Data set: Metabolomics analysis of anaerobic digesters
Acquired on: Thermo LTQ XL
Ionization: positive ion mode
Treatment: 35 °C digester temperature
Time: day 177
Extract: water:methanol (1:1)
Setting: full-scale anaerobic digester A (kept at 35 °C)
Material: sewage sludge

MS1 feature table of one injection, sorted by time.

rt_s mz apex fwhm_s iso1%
1020 158.996 3.5e5 10 -
1020 164.119 1.5e4 20 -
1020 131.162 1.0e4 12 -
1020 182.991 9.0e3 24 -
1021 164.140 1.0e4 17 -
1023 104.992 1.8e4 11 -
1023 164.100 1.3e4 35 -
1023 82.970 1.2e4 54 -
1023 256.951 1.2e4 45 -
1023 150.094 8.8e3 13 -
1023 193.143 8.5e3 20 -
1024 208.990 2.5e4 53 -
1024 98.975 1.9e4 20 -
1024 317.989 1.1e4 41 -
1025 164.106 4.0e4 10 -
1025 200.019 2.5e4 16 -
1025 458.351 1.3e4 8 -
1026 164.107 5.8e4 20 -
1026 200.018 2.9e4 9 -
1026 411.321 1.0e4 16 -
1027 77.071 2.1e4 16 -
1027 202.027 1.7e4 37 -
1027 60.045 1.4e4 9 -
1027 372.347 8.6e3 16 -
1028 74.096 1.5e5 95 -
1028 286.122 7.4e3 6 -
1028 112.895 2.5e4 45 -
1028 207.159 8.6e3 7 -
1029 298.994 1.3e4 9 -
1030 219.017 2.8e5 68 -
1030 165.109 2.1e5 42 4
1030 81.987 3.8e4 15 -
1030 286.119 2.8e4 7 -
1030 182.031 1.9e4 41 -
1030 213.934 1.5e4 71 -
1030 286.108 1.2e4 8 -
1030 96.921 1.1e4 59 -
1030 177.006 8.0e3 11 -
1031 124.086 1.4e4 73 -
1031 474.974 1.3e4 10 -
1031 191.022 1.2e4 16 -
1031 274.274 9.7e3 4 -
1032 287.116 8.5e4 25 -
1032 164.113 5.2e4 16 -
1032 192.141 4.7e4 58 -
1032 223.989 8.3e3 7 -
1032 262.981 7.4e3 6 -
1033 325.072 1.9e4 13 -
1033 306.263 1.3e4 17 -
1033 204.141 1.2e4 26 -
1033 163.132 9.2e3 14 -
1034 200.019 2.6e4 8 -
1034 104.107 1.2e4 79 -
1035 180.995 1.6e4 44 -
1035 286.106 1.1e4 38 -
1036 81.987 3.8e4 14 -
1036 182.991 1.0e4 20 -
1036 165.965 4.4e4 137 -
1036 193.143 1.6e4 11 -
1036 180.950 1.1e4 11 -
1036 164.120 1.0e4 18 -
1036 81.520 9.3e3 11 -
1036 139.990 8.2e3 21 -
1037 183.061 1.0e4 10 -
1038 170.128 2.2e4 18 -
1038 158.986 1.8e4 7 -
1038 242.087 1.3e4 16 -
1038 277.477 1.1e4 20 -
1038 194.531 1.0e4 29 -
1038 227.001 1.0e4 8 -
1038 195.122 8.9e3 6 -
1038 240.015 8.1e3 12 -
1039 165.109 1.6e5 5 -
1039 268.102 1.6e4 36 -
1039 183.975 1.5e4 24 -
1039 168.122 1.2e4 17 -
1039 267.172 1.1e4 36 -
1039 302.305 8.0e3 17 -
1039 114.892 7.8e3 20 -
1040 268.097 2.5e4 24 -
1040 59.047 1.2e4 143 -
1040 480.279 1.0e4 54 -
1041 59.061 2.6e4 4 -
1041 124.094 2.1e4 27 -
1041 83.060 9.6e3 27 -
1042 499.373 7.3e3 6 -
1043 98.975 1.7e4 8 -
1043 98.000 9.1e3 9 -
1043 464.305 7.9e3 22 -
1044 114.091 2.1e4 6 -
1044 158.987 1.2e4 5 -
1044 330.336 7.7e3 11 -
1044 181.978 1.8e4 24 -
1044 273.167 8.2e3 7 -
1044 372.348 8.0e3 8 -
1045 165.109 1.9e5 9 -
1045 164.106 6.4e4 13 -
1045 200.027 2.4e4 23 -
1045 200.042 1.0e4 18 -
1046 153.089 1.5e4 26 -
1048 105.042 1.2e4 24 -
1048 358.012 1.1e4 17 -
1048 146.099 1.1e4 25 -
1048 262.981 7.4e3 13 -
1050 326.066 1.7e4 13 -
1051 81.987 3.5e4 16 -
1051 391.224 7.3e3 8 -
1052 158.996 2.2e5 24 -
1052 98.975 2.7e4 7 -
1052 191.022 7.5e3 6 -
1052 197.955 7.1e3 13 -
1053 81.520 9.5e3 17 -
1053 306.264 7.8e3 10 -
1053 155.154 1.2e4 54 -
1053 109.076 9.1e3 13 -
1053 157.974 8.0e3 5 -
1054 176.139 2.4e4 15 -
1054 59.061 1.8e4 6 -
1054 546.399 1.1e4 17 -
1055 165.109 1.9e5 20 -
1055 325.072 1.9e4 22 -
1055 79.990 1.3e4 12 -
1055 286.108 1.1e4 14 -
1055 202.019 7.9e3 5 -
1055 177.007 7.7e3 6 -
1056 117.113 2.1e4 9 -
1056 164.119 1.4e4 5 -
1056 255.989 1.4e4 23 -
1056 96.921 1.3e4 19 -
1056 358.368 9.6e3 29 -
1056 164.097 7.8e3 5 -
1057 158.996 1.6e5 27 -
1057 118.086 2.5e4 9 -
1057 146.093 1.7e4 26 -
1058 60.057 9.8e3 22 -
1058 241.528 7.3e3 11 -
1059 474.974 8.5e3 10 -
1059 114.893 7.9e3 9 -
1061 287.116 8.2e4 38 -
1061 158.985 1.5e4 18 -
1061 200.042 1.0e4 15 -
1061 411.321 9.6e3 21 -
1061 168.122 9.0e3 18 -
1062 98.975 1.5e4 9 -
1062 164.140 1.3e4 30 -
1062 199.180 8.5e3 19 -
1062 459.350 8.0e3 10 -
1062 164.122 7.4e3 11 -
1063 150.094 1.2e4 62 -
1063 202.019 8.4e3 7 -
1064 167.110 1.1e4 11 -
1064 256.952 9.4e3 24 -
1066 325.073 1.6e4 10 -
1066 261.130 1.0e4 32 -
1066 191.022 7.1e3 17 -
1066 182.947 7.1e3 12 -
1067 98.975 1.7e4 13 -
1067 165.115 1.3e4 10 -
1067 117.113 1.3e4 16 -
1067 202.027 8.3e3 15 -
1068 277.104 8.7e3 9 -
1068 207.993 8.1e3 16 -
1070 164.095 7.3e3 9 -
1070 317.989 7.2e3 16 -
1070 81.988 3.6e4 20 -
1070 193.143 9.5e3 26 -
1071 164.098 1.0e4 10 -
1072 286.120 1.4e4 10 -
1072 286.107 1.2e4 13 -
1073 325.072 1.5e4 7 -
1073 155.154 1.4e4 11 -
1073 267.172 8.4e3 9 -
1073 480.279 7.9e3 19 -
1074 222.005 2.4e4 70 -
1074 200.027 2.0e4 52 -
1074 199.180 7.3e3 10 -
1075 158.012 1.0e5 60 -
1075 80.993 1.4e4 32 -
1075 146.099 1.1e4 15 -
1075 139.992 1.1e4 9 -
1075 195.122 7.3e3 14 -
1076 546.399 8.6e3 4 -
1076 185.021 7.5e3 12 -
1078 146.093 2.6e4 17 -
1078 200.019 2.2e4 13 -
1078 105.042 1.2e4 23 -
1078 377.007 1.1e4 11 -
1078 163.132 8.2e3 33 -
1078 181.028 3.8e5 30 -
1078 165.109 2.1e5 14 7
1078 124.094 2.3e4 22 -
1078 146.980 2.0e4 73 -
1078 104.992 1.6e4 31 -
1078 325.073 1.6e4 8 -
1078 153.090 7.4e3 28 -
1079 167.964 2.6e4 21 -
1079 118.086 1.5e4 4 -
1079 182.991 8.5e3 13 -
1080 112.896 1.7e4 8 -
1081 87.091 1.5e4 41 -
1081 358.012 9.2e3 16 -
1082 120.966 5.1e4 59 -
1083 227.001 1.0e4 21 -
1084 180.950 9.8e3 20 -
1084 197.955 7.1e3 13 -
1085 164.116 2.6e4 15 -
1086 158.996 1.6e5 21 -
1086 131.162 1.2e4 39 -
1086 302.305 1.0e4 9 -
1087 98.975 1.6e4 13 -
1087 164.120 1.5e4 7 -
1087 114.892 8.4e3 16 -
1087 298.994 8.0e3 30 -
1087 83.060 7.3e3 13 -
1087 77.071 2.1e4 13 -
1087 241.528 1.1e4 27 -
1087 202.019 9.4e3 7 -
1087 274.274 9.3e3 21 -
1088 164.106 4.4e4 4 -
1088 164.102 1.8e4 7 -
1088 326.067 1.2e4 34 -
1088 96.921 1.2e4 67 -
1088 165.115 1.0e4 10 -
1089 168.122 1.0e4 27 -
1089 167.110 7.2e3 7 -
1090 164.106 7.1e4 6 -
1090 155.154 1.5e4 16 -
1090 105.042 1.4e4 5 -
1090 286.121 1.3e4 15 -
1090 411.322 1.2e4 12 -
1091 165.109 2.0e5 6 -
1091 124.095 2.0e4 9 -
1091 199.180 1.0e4 71 -
1091 202.027 1.0e4 22 -
1091 109.076 8.1e3 20 -
1091 398.002 8.0e3 6 -
1092 158.985 1.8e4 11 -
1092 237.979 1.6e4 47 -
1092 60.045 1.1e4 11 -
1092 81.044 1.0e4 16 -
1092 172.152 7.3e3 24 -
1093 164.121 1.1e4 21 -
1094 81.987 3.6e4 21 -
1094 146.094 8.2e3 5 -
1095 207.159 9.6e3 49 -
1095 165.109 2.1e5 6 6
1095 74.096 1.4e5 21 -
1095 287.117 9.0e4 30 -
1095 420.280 9.2e3 18 -
1096 377.006 9.3e3 4 -
1097 164.099 1.1e4 13 -
1097 458.350 1.1e4 8 -
1097 237.944 8.6e3 14 -
1097 217.104 7.6e3 5 -
1098 98.975 1.6e4 17 -
1099 164.094 8.6e3 13 -
1100 139.990 9.4e3 20 -
1100 220.021 8.8e3 36 -
1101 286.106 1.4e4 5 -
1102 164.120 1.4e4 26 -
1103 200.027 1.9e4 10 -
1103 286.120 1.3e4 13 -
1103 406.203 7.9e3 5 -
1104 567.328 1.0e4 42 -
1104 289.113 9.5e3 20 -
1104 181.028 3.5e5 47 -
1104 158.996 1.2e5 9 -
1104 306.263 8.6e3 48 -
1104 455.349 8.5e3 7 -
1104 166.115 7.8e3 4 -
1104 164.098 7.1e3 6 -
1105 267.171 8.7e3 13 -
1106 118.086 2.2e4 11 -
1106 184.045 9.2e3 30 -
1109 117.113 1.4e4 42 -
1109 286.107 1.3e4 21 -
1110 165.109 2.0e5 6 -
1111 104.992 1.3e4 41 -
1113 192.141 4.6e4 33 -
1113 406.202 1.0e4 22 -
1113 146.099 9.8e3 50 -
1113 140.001 3.4e5 13 -
1113 81.987 3.8e4 13 -
1114 286.121 1.8e4 24 -
1114 77.071 1.8e4 36 -
1114 158.985 1.4e4 19 -
1114 105.042 1.1e4 8 -
1114 167.110 9.5e3 21 -
1114 69.044 8.2e3 7 -
1115 165.109 2.1e5 12 -
1115 98.975 1.3e4 13 -
1115 227.001 7.4e3 15 -
1115 185.974 7.1e3 10 -
1116 200.026 2.2e4 13 -
1116 288.117 1.5e4 16 -
1116 105.042 1.0e4 24 -
1116 256.951 1.0e4 15 -
1116 411.321 7.4e3 24 -
1117 158.996 1.1e5 28 -
1117 168.123 1.0e4 22 -
1117 298.994 8.2e3 7 -
1118 112.895 2.6e4 37 -
1118 164.103 2.2e4 30 -
1118 164.098 1.1e4 7 -
1118 193.143 1.0e4 39 -
1118 182.947 8.2e3 5 -
1119 164.116 2.6e4 18 -
1119 118.086 2.1e4 5 -
1119 326.066 1.5e4 10 -
1119 60.057 1.1e4 13 -
1119 139.990 7.4e3 21 -
1119 165.050 7.4e3 5 -
1120 59.061 1.9e4 8 -
1120 325.073 1.6e4 33 -
1120 241.528 7.6e3 7 -
1121 181.978 1.5e4 22 -
1121 213.934 1.1e4 38 -
1121 267.172 8.3e3 6 -
1121 309.098 8.2e3 19 -
1121 200.042 8.0e3 24 -
1121 180.995 8.4e3 46 -
1122 200.019 1.3e4 8 -
1123 198.950 1.3e4 42 -
1123 194.527 7.6e3 22 -
1124 326.067 1.3e4 11 -
1124 164.079 1.2e4 14 -
1124 164.140 1.2e4 19 -
1124 546.399 9.2e3 29 -
1124 184.045 7.9e3 21 -
1124 330.336 7.8e3 12 -
1125 139.991 7.4e3 22 -
1126 98.975 1.7e4 5 -
1126 87.091 1.1e4 22 -
1126 200.028 9.5e3 8 -
1128 182.947 9.2e3 7 -
1128 207.159 7.4e3 9 -
1129 458.347 2.6e4 37 -
1129 268.097 2.2e4 10 -
1130 158.985 1.4e4 20 -
1130 163.132 1.2e4 10 -
1130 202.027 7.2e3 13 -
1130 140.001 2.9e5 7 -
1131 81.988 4.0e4 18 -
1131 146.094 1.6e4 22 -
1132 98.975 1.5e4 7 -
1133 165.109 2.4e5 8 -
1133 325.072 1.9e4 19 -
1134 65.019 9.6e3 17 -
1135 74.096 1.3e5 38 -
1136 101.071 6.5e4 91 -
1136 326.067 1.4e4 18 -
1136 316.001 1.1e4 18 -
1136 166.116 7.4e3 9 -
1137 480.279 1.2e4 13 -
1137 372.347 8.7e3 13 -
1137 406.202 8.6e3 6 -
1137 146.099 7.9e3 11 -
1138 181.979 1.2e4 22 -
1138 83.060 1.0e4 31 -
1138 365.157 9.2e3 12 -
1138 217.049 1.1e4 22 -
1138 218.997 1.0e4 5 -
1138 241.529 7.3e3 8 -
1139 104.992 1.7e4 16 -
1139 114.091 1.6e4 65 -
1139 267.172 9.9e3 14 -
1141 166.114 1.5e4 19 -
1141 158.986 1.5e4 14 -
1141 213.934 1.1e4 24 -
1142 243.287 1.3e4 14 -
1142 406.202 1.2e4 11 -
1142 82.970 1.2e4 183 -
1142 286.122 1.1e4 4 -
1142 256.950 8.3e3 23 -
1143 98.975 1.2e4 30 -
1143 131.162 1.1e4 75 -
1143 164.120 1.0e4 17 -
1143 100.112 7.5e3 7 -
1144 268.103 1.6e4 23 -
1144 200.019 1.4e4 15 -
1144 83.060 1.3e4 4 -
1144 391.284 1.2e4 24 -
1144 168.123 9.2e3 8 -
1145 77.071 1.8e4 43 -
1145 155.154 1.3e4 29 -
1145 151.096 1.3e4 51 -
1145 286.105 1.2e4 19 -
1145 411.322 8.1e3 20 -
1145 194.525 7.1e3 27 -
1146 502.373 2.2e4 10 -
1146 118.086 1.8e4 10 -
1146 289.113 8.0e3 9 -
1146 184.045 7.8e3 20 -
1147 140.001 3.3e5 14 -
1147 165.109 2.3e5 11 -
1147 146.093 2.4e4 10 -
1147 286.107 1.7e4 9 -
1147 286.120 1.7e4 15 -
1147 200.027 1.5e4 48 -
1147 105.042 1.4e4 22 -
